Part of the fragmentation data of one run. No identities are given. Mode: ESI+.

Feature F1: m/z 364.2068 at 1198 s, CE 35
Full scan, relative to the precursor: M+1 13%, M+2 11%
ms2 = [(130.100, 4), (165.997, 6), (173.148, 3), (189.068, 3), (199.166, 11), (215.061, 32), (217.271, 6), (224.822, 7), (233.045, 48), (249.118, 11), (263.224, 7), (264.988, 7), (279.817, 4), (286.219, 8), (291.874, 5), (298.147, 10), (300.181, 16), (307.218, 10), (318.141, 7), (320.131, 8), (322.348, 3), (328.276, 23), (329.224, 5), (332.270, 5), (337.998, 14), (342.259, 7), (346.202, 89), (348.904, 19), (349.741, 9), (352.352, 19), (353.146, 8), (355.094, 100), (355.846, 21), (358.235, 10), (358.836, 3)]

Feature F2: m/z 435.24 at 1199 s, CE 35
ms2 = [(203.145, 12), (330.223, 12), (399.307, 17), (417.178, 100)]

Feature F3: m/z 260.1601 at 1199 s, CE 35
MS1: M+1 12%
ms2 = [(185.062, 4), (242.146, 100), (243.102, 78)]

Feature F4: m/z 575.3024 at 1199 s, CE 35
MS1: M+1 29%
ms2 = [(217.095, 8), (227.026, 7), (234.103, 5), (258.091, 4), (313.105, 8), (330.093, 8), (331.130, 30), (332.153, 5), (342.158, 5), (349.136, 66), (415.238, 4), (425.218, 16), (443.221, 94), (460.191, 5), (462.242, 5), (488.517, 6), (539.249, 10), (540.328, 7), (556.582, 16), (557.331, 100), (558.271, 27)]

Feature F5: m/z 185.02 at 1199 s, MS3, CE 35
ms2 = [(124.091, 4), (156.929, 100)]

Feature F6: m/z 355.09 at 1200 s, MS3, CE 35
ms2 = [(103.927, 7), (113.821, 6), (165.602, 3), (200.157, 19), (256.362, 10), (259.075, 8), (269.074, 4), (272.341, 13), (273.723, 13), (275.803, 10), (298.201, 20), (311.963, 5), (317.837, 13), (329.623, 10), (332.285, 6), (333.390, 17), (340.697, 6), (341.668, 9), (346.468, 100)]

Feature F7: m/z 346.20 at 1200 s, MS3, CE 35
ms2 = [(129.995, 4), (155.942, 4), (170.045, 22), (182.122, 7), (190.106, 7), (206.053, 12), (218.372, 9), (245.303, 3), (250.040, 4), (257.049, 3), (258.200, 19), (259.040, 13), (276.812, 6), (282.348, 5), (283.353, 8), (286.258, 7), (288.169, 3), (300.446, 17), (310.155, 9), (318.294, 3), (328.323, 100), (329.334, 10), (337.402, 36), (338.321, 17)]

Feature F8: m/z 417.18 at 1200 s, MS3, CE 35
ms2 = [(171.016, 3), (188.988, 31), (287.119, 22), (304.231, 19), (312.271, 4), (330.327, 4), (355.255, 10), (373.194, 4), (381.291, 11), (399.226, 100), (400.236, 4)]

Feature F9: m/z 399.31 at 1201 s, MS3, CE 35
ms2 = [(171.099, 9), (286.040, 4), (312.191, 9), (355.197, 17), (363.197, 10), (381.208, 100), (382.159, 8)]

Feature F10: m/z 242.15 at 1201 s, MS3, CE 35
ms2 = [(82.847, 10), (129.049, 6), (196.162, 100), (224.079, 4)]

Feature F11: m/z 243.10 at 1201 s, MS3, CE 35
ms2 = [(132.047, 13), (197.009, 100), (225.082, 73)]

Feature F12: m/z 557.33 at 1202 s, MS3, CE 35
ms2 = [(199.035, 4), (226.221, 5), (227.128, 4), (244.195, 3), (258.171, 8), (285.213, 6), (313.272, 3), (314.217, 5), (331.136, 100), (424.810, 5), (443.403, 5), (444.362, 5), (525.451, 4), (539.365, 22), (540.484, 18)]

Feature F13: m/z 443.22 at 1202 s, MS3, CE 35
ms2 = [(130.117, 8), (143.972, 3), (171.083, 4), (187.232, 3), (197.228, 4), (199.051, 16), (214.794, 4), (216.977, 100), (226.978, 54), (244.184, 6), (267.005, 5), (312.115, 8), (330.100, 49), (340.239, 9), (342.162, 36), (397.105, 12), (398.451, 6), (399.392, 5), (415.293, 29), (425.297, 63)]

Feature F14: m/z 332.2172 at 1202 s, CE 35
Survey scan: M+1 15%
ms2 = [(185.096, 8), (199.048, 6), (213.003, 100), (243.093, 4), (314.289, 64)]

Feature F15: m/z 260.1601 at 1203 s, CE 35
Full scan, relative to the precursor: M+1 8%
ms2 = [(185.031, 4), (242.191, 100), (243.105, 84)]

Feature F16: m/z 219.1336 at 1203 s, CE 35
ms2 = [(132.038, 40), (173.042, 73), (201.011, 100)]

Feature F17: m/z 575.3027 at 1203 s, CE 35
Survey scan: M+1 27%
ms2 = [(217.042, 7), (227.113, 4), (234.103, 7), (258.187, 3), (312.082, 5), (313.115, 6), (330.296, 5), (331.181, 29), (342.256, 6), (349.221, 59), (425.273, 17), (428.433, 3), (443.262, 86), (460.469, 5), (462.396, 6), (539.316, 5), (540.344, 6), (556.493, 14), (557.367, 100), (558.388, 26), (565.346, 4)]

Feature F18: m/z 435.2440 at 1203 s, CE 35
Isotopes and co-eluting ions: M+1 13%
ms2 = [(203.114, 4), (316.053, 4), (330.165, 13), (399.318, 18), (417.114, 100), (418.106, 3)]

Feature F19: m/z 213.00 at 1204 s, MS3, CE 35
ms2 = [(184.995, 100)]

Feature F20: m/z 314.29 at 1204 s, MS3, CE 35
ms2 = [(201.076, 100), (213.010, 5), (215.128, 14), (229.132, 11), (243.186, 82), (267.324, 3), (296.253, 3)]

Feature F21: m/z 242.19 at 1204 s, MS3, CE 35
ms2 = [(82.958, 13), (129.075, 7), (196.128, 100), (224.147, 4)]

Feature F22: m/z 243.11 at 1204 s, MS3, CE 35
ms2 = [(131.980, 13), (197.100, 100), (225.059, 68), (226.174, 3)]

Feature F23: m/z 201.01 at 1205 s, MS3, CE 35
ms2 = [(155.065, 7), (172.105, 9), (173.013, 100)]

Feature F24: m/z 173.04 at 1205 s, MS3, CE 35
ms2 = [(69.825, 5), (86.013, 38), (86.995, 100), (117.049, 5), (128.074, 60), (143.082, 8), (156.066, 7)]

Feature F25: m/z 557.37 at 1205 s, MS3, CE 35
ms2 = [(227.027, 8), (241.249, 3), (258.267, 4), (314.192, 3), (331.177, 100), (409.089, 3), (425.403, 7), (426.368, 4), (427.395, 4), (444.271, 9), (521.664, 3), (539.376, 13), (540.353, 23)]

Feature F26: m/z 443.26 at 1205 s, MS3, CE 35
ms2 = [(130.000, 3), (144.079, 4), (152.907, 4), (187.072, 3), (199.190, 30), (217.144, 100), (227.086, 38), (312.222, 5), (330.129, 52), (342.167, 22), (397.141, 10), (398.076, 7), (399.270, 5), (415.327, 25), (425.235, 52), (426.487, 3)]

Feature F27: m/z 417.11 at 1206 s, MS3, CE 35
ms2 = [(171.133, 4), (189.013, 25), (207.105, 4), (287.149, 25), (304.193, 16), (312.162, 6), (330.262, 12), (344.503, 4), (355.305, 8), (381.273, 5), (399.260, 100), (400.330, 4)]

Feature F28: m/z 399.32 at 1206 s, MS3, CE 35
ms2 = [(165.651, 5), (170.912, 8), (286.033, 7), (294.267, 5), (312.346, 7), (355.247, 17), (362.992, 4), (381.200, 100), (382.180, 3)]

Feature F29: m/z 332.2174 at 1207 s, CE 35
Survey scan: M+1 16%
ms2 = [(185.124, 8), (199.051, 7), (213.097, 100), (243.057, 6), (313.699, 4), (314.310, 61)]

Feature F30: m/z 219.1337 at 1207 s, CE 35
ms2 = [(131.961, 37), (173.060, 76), (201.027, 100)]

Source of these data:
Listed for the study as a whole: food metagenome, blank sample
Acquired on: LTQ-FT (Thermo Fisher Scientific)
Sample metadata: food: Natto; organism: food metagenome
Data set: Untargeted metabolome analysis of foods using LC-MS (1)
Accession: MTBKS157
